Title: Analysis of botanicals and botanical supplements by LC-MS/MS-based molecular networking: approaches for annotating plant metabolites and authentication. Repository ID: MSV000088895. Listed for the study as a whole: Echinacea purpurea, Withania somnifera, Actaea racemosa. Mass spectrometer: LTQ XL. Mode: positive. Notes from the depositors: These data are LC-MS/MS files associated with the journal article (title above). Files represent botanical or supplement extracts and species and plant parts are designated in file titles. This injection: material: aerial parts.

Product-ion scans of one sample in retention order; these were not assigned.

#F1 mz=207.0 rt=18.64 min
1. 189.0: 100
2. 165.1: 41
3. 165.9: 36
4. 149.0: 30
5. 179.1: 27
6. 161.0: 25
7. 147.0: 20
8. 137.1: 15
9. 120.9: 10
10. 163.0: 9
11. 150.9: 8
12. 119.0: 7
13. 123.0: 6
14. 110.9: 5
15. 108.8: 5
16. 125.0: 5
17. 133.0: 4
18. 93.1: 4
19. 186.5: 4
20. 170.9: 3
21. 189.6: 3

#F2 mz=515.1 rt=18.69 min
1. 263.1: 100
2. 417.3: 90
3. 389.1: 84
4. 235.1: 64
5. 435.1: 36
6. 361.1: 12
7. 497.3: 11
8. 390.8: 6
9. 343.2: 6
10. 237.1: 5
11. 281.0: 5
12. 461.6: 5
13. 253.2: 4
14. 398.6: 4
15. 399.4: 4
16. 496.2: 4
17. 479.3: 4
18. 245.3: 4
19. 301.2: 4
20. 453.4: 3
21. 289.2: 3
22. 414.8: 3
23. 400.2: 3

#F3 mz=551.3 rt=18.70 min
1. 263.1: 100
2. 533.2: 97
3. 497.3: 85
4. 235.1: 84
5. 361.1: 62
6. 435.2: 60
7. 515.2: 59
8. 389.2: 59
9. 417.2: 51
10. 281.1: 44
11. 237.2: 24
12. 453.2: 23
13. 299.2: 19
14. 391.2: 17
15. 399.5: 15
16. 491.3: 13
17. 350.9: 13
18. 403.2: 12
19. 463.3: 11
20. 493.2: 11
21. 405.7: 10
22. 471.3: 9
23. 490.4: 9
24. 279.2: 9
25. 317.2: 9
26. 245.0: 9
27. 307.2: 8
28. 507.4: 8

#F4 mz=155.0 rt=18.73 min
1. 113.8: 100
2. 137.0: 49
3. 108.9: 27
4. 94.9: 10
5. 126.9: 9
6. 112.9: 8
7. 110.8: 7
8. 134.0: 4
9. 122.9: 4
10. 99.0: 4

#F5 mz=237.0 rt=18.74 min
1. 219.2: 100
2. 196.0: 92
3. 179.0: 80
4. 195.1: 52
5. 181.0: 33
6. 177.0: 33
7. 191.0: 31
8. 201.0: 25
9. 122.9: 21
10. 209.0: 16
11. 218.2: 16
12. 159.1: 11
13. 173.0: 10
14. 138.7: 10
15. 113.0: 9
16. 161.0: 8
17. 137.0: 8
18. 148.9: 8
19. 163.1: 8
20. 237.1: 7
21. 132.8: 7
22. 167.0: 7
23. 118.9: 7
24. 216.4: 7
25. 152.9: 7
26. 179.9: 6
27. 121.0: 5
28. 109.0: 5

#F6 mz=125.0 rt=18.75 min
1. 106.9: 100
2. 96.9: 69
3. 125.0: 22
4. 82.9: 12
5. 80.9: 10
6. 68.8: 5

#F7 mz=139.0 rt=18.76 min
1. 120.9: 100
2. 96.9: 38
3. 139.0: 20
4. 110.9: 20
5. 97.8: 17
6. 94.8: 13
7. 93.0: 6
8. 81.0: 5

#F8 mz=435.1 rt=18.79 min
1. 281.2: 100
2. 263.2: 100
3. 417.3: 97
4. 237.1: 84
5. 399.3: 23
6. 389.3: 23
7. 375.1: 12
8. 307.2: 12
9. 377.3: 10
10. 371.2: 10
11. 373.3: 6
12. 289.2: 6
13. 347.2: 6
14. 407.2: 5
15. 381.3: 5
16. 391.0: 4
17. 283.3: 4
18. 357.4: 3
19. 235.1: 3
20. 398.0: 3
21. 260.1: 3

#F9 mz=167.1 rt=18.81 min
1. 149.0: 100
2. 138.9: 37
3. 123.0: 35
4. 120.9: 35
5. 124.9: 35
6. 108.9: 27
7. 106.9: 24
8. 125.8: 17
9. 110.8: 15
10. 94.9: 8
11. 96.9: 5
12. 167.0: 5
13. 147.0: 4
14. 93.1: 3
15. 146.0: 3

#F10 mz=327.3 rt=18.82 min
1. 309.1: 100
2. 281.0: 46
3. 282.2: 39
4. 239.0: 24
5. 246.9: 23
6. 266.2: 22
7. 136.9: 21
8. 253.2: 21
9. 291.1: 19
10. 283.2: 19
11. 327.0: 19
12. 271.2: 15
13. 132.8: 15
14. 255.0: 15
15. 267.2: 15
16. 122.9: 15
17. 99.0: 12
18. 221.0: 12
19. 199.0: 11
20. 250.9: 11
21. 217.0: 11
22. 225.4: 11
23. 268.3: 11
24. 215.0: 10
25. 269.3: 10
26. 170.9: 9
27. 197.0: 9
28. 285.1: 9

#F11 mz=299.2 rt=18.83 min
1. 268.2: 100
2. 281.1: 99
3. 239.1: 81
4. 211.1: 39
5. 282.3: 35
6. 254.2: 19
7. 263.1: 18
8. 238.2: 15
9. 253.2: 13
10. 235.1: 13
11. 98.9: 12
12. 245.1: 11
13. 241.1: 9
14. 221.1: 8
15. 195.9: 8
16. 193.0: 7
17. 255.1: 7
18. 258.0: 7
19. 240.2: 6
20. 256.2: 6
21. 195.1: 6
22. 143.0: 6
23. 210.5: 5
24. 122.9: 5
25. 227.2: 5
26. 199.1: 5
27. 299.0: 5
28. 168.9: 5

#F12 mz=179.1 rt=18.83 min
1. 136.9: 100
2. 161.0: 40
3. 137.9: 15
4. 121.0: 10
5. 151.0: 8
6. 132.9: 7
7. 119.0: 6
8. 109.0: 5
9. 106.9: 5
10. 122.9: 4
11. 179.1: 3

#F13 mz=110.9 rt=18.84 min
1. 90.4: 100
2. 89.7: 39
3. 68.8: 30
4. 99.1: 23
5. 83.0: 22
6. 93.0: 20
7. 111.0: 17

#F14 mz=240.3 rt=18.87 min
1. 183.1: 100
2. 109.0: 96
3. 94.8: 91
4. 240.2: 79
5. 222.0: 47
6. 123.0: 29
7. 80.9: 22
8. 199.0: 21
9. 165.0: 18
10. 184.1: 17
11. 82.9: 13
12. 96.9: 12
13. 158.1: 9
14. 212.0: 8
15. 194.1: 7
16. 84.9: 6
17. 198.0: 6
18. 193.1: 6
19. 204.0: 5
20. 99.0: 5
21. 196.0: 4
22. 179.1: 4
23. 213.1: 4
24. 210.9: 4
25. 124.0: 4
26. 93.0: 3
27. 111.1: 3
28. 110.0: 3

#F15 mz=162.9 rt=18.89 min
1. 144.9: 100
2. 120.9: 64
3. 135.0: 50
4. 107.0: 29
5. 104.9: 25
6. 121.8: 17
7. 163.0: 7
8. 118.9: 4
9. 56.9: 4
10. 134.3: 3

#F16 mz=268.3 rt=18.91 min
1. 250.2: 100
2. 94.9: 77
3. 109.0: 64
4. 226.9: 62
5. 211.1: 54
6. 268.3: 53
7. 251.8: 41
8. 122.9: 41
9. 81.0: 37
10. 252.9: 24
11. 258.9: 22
12. 137.1: 20
13. 239.9: 18
14. 210.3: 17
15. 226.2: 15
16. 110.9: 15
17. 96.9: 14
18. 225.0: 13
19. 222.2: 13
20. 136.5: 12
21. 207.0: 10
22. 192.9: 10
23. 78.9: 9
24. 208.0: 9
25. 212.0: 8
26. 96.0: 8
27. 232.0: 8
28. 82.8: 8

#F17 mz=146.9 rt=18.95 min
1. 105.7: 100
2. 118.9: 38
3. 105.1: 14
4. 146.9: 11
5. 128.9: 6
6. 125.9: 4

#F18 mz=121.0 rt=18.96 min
1. 92.9: 100
2. 121.0: 45
3. 104.9: 37
4. 78.8: 6

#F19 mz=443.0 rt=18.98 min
1. 425.3: 100
2. 424.3: 36
3. 407.4: 30
4. 382.5: 28
5. 313.1: 28
6. 237.2: 26
7. 402.0: 25
8. 311.2: 21
9. 369.3: 17
10. 251.2: 17
11. 255.1: 15
12. 282.8: 15
13. 389.3: 15
14. 329.5: 15
15. 269.2: 15
16. 397.4: 14
17. 383.3: 14
18. 355.1: 12
19. 323.2: 12
20. 381.1: 11
21. 225.1: 11
22. 276.9: 11
23. 181.1: 10
24. 434.3: 9
25. 399.2: 9
26. 295.1: 9
27. 207.0: 9
28. 411.1: 8

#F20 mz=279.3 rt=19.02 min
1. 201.0: 100
2. 261.0: 74
3. 279.1: 73
4. 221.1: 23
5. 202.0: 14
6. 219.0: 13
7. 237.1: 11
8. 243.2: 10
9. 238.0: 9
10. 250.8: 9
11. 233.1: 8
12. 123.0: 6
13. 132.9: 6
14. 157.0: 5
15. 163.1: 5
16. 203.1: 5
17. 265.8: 5
18. 223.2: 5
19. 175.2: 5
20. 95.0: 4
21. 191.0: 4
22. 137.1: 4
23. 215.2: 4
24. 235.2: 4
25. 146.9: 4
26. 224.6: 3
27. 217.3: 3
28. 179.1: 3

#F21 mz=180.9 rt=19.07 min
1. 162.9: 100
2. 122.9: 55
3. 139.0: 38
4. 134.9: 28
5. 121.0: 27
6. 139.9: 27
7. 137.0: 13
8. 153.0: 11
9. 125.0: 8
10. 94.9: 7
11. 106.8: 6
12. 138.3: 5
13. 160.7: 5
14. 110.8: 5
15. 181.0: 4
16. 108.8: 4
17. 80.8: 3
18. 92.8: 3

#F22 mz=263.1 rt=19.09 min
1. 248.2: 100
2. 245.1: 92
3. 221.0: 62
4. 235.1: 56
5. 234.0: 24
6. 263.1: 20
7. 207.1: 20
8. 208.0: 18
9. 171.0: 17
10. 194.0: 16
11. 195.0: 16
12. 203.1: 11
13. 233.1: 10
14. 219.1: 9
15. 220.2: 9
16. 230.0: 9
17. 193.0: 9
18. 204.9: 7
19. 217.1: 7
20. 222.1: 5
21. 133.0: 5
22. 178.8: 4
23. 227.1: 4
24. 209.0: 4

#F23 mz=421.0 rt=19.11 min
1. 403.3: 100
2. 363.3: 51
3. 402.6: 39
4. 377.3: 35
5. 358.8: 29
6. 375.1: 28
7. 357.3: 25
8. 333.2: 21
9. 385.0: 19
10. 301.3: 19
11. 265.4: 17
12. 364.5: 16
13. 291.1: 15
14. 347.5: 14
15. 380.2: 14
16. 361.2: 13
17. 365.2: 13
18. 330.3: 13
19. 277.0: 11
20. 289.3: 11
21. 407.8: 11
22. 182.9: 11
23. 247.1: 11
24. 267.1: 10
25. 405.9: 10
26. 257.1: 9
27. 327.1: 9
28. 307.0: 8

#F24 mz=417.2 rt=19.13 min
1. 263.1: 100
2. 245.2: 20
3. 399.2: 20
4. 289.0: 12
5. 381.3: 4

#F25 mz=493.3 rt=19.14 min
1. 475.3: 100
2. 493.2: 27
3. 447.3: 24
4. 457.2: 23
5. 451.4: 19
6. 339.0: 17
7. 405.3: 16
8. 433.3: 15
9. 431.3: 15
10. 435.3: 12
11. 465.3: 12
12. 449.5: 10
13. 419.2: 9
14. 379.1: 8
15. 439.4: 8
16. 337.2: 8
17. 371.0: 8
18. 395.2: 7
19. 407.3: 7
20. 293.1: 7
21. 417.5: 7
22. 461.4: 6
23. 267.3: 6
24. 476.4: 6
25. 391.2: 5
26. 235.0: 5
27. 432.1: 5
28. 325.1: 5

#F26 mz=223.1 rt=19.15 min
1. 177.0: 100
2. 205.1: 97
3. 187.1: 28
4. 165.0: 19
5. 148.9: 17
6. 163.0: 16
7. 159.0: 13
8. 147.0: 12
9. 207.0: 12
10. 195.0: 9
11. 135.0: 8
12. 123.1: 7
13. 179.0: 7
14. 96.9: 6
15. 167.0: 6
16. 124.8: 6
17. 181.0: 6
18. 121.0: 5
19. 94.9: 5
20. 160.9: 5
21. 133.0: 5
22. 111.0: 4
23. 181.9: 4
24. 175.1: 3
25. 119.0: 3
26. 208.0: 3
27. 136.9: 3

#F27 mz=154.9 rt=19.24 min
1. 113.8: 100
2. 137.0: 75
3. 108.9: 36
4. 112.9: 23
5. 94.9: 14
6. 110.9: 12
7. 126.9: 8
8. 96.8: 6
9. 123.0: 5
10. 98.9: 4
11. 118.9: 3

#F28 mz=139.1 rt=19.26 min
1. 120.9: 100
2. 96.8: 46
3. 110.8: 29
4. 97.9: 20
5. 139.0: 18
6. 94.9: 14
7. 92.8: 9
8. 80.9: 8
9. 82.8: 3
10. 68.7: 3

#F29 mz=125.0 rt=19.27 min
1. 106.9: 100
2. 96.9: 67
3. 125.0: 20
4. 82.9: 12
5. 80.8: 6
6. 68.9: 6

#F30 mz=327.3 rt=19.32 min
1. 309.1: 100
2. 98.9: 37
3. 266.3: 28
4. 282.3: 25
5. 239.1: 24
6. 291.0: 20
7. 253.0: 19
8. 327.1: 19
9. 117.0: 15
10. 285.9: 13
11. 123.0: 13
12. 132.8: 12
13. 296.7: 12
14. 202.8: 10
15. 215.0: 9
16. 281.0: 9
17. 251.0: 9
18. 211.1: 9
19. 197.1: 9
20. 233.1: 8
21. 283.4: 8
22. 299.1: 8
23. 267.2: 7
24. 213.2: 7
25. 269.2: 7
26. 223.1: 6
27. 172.4: 6
28. 209.2: 6
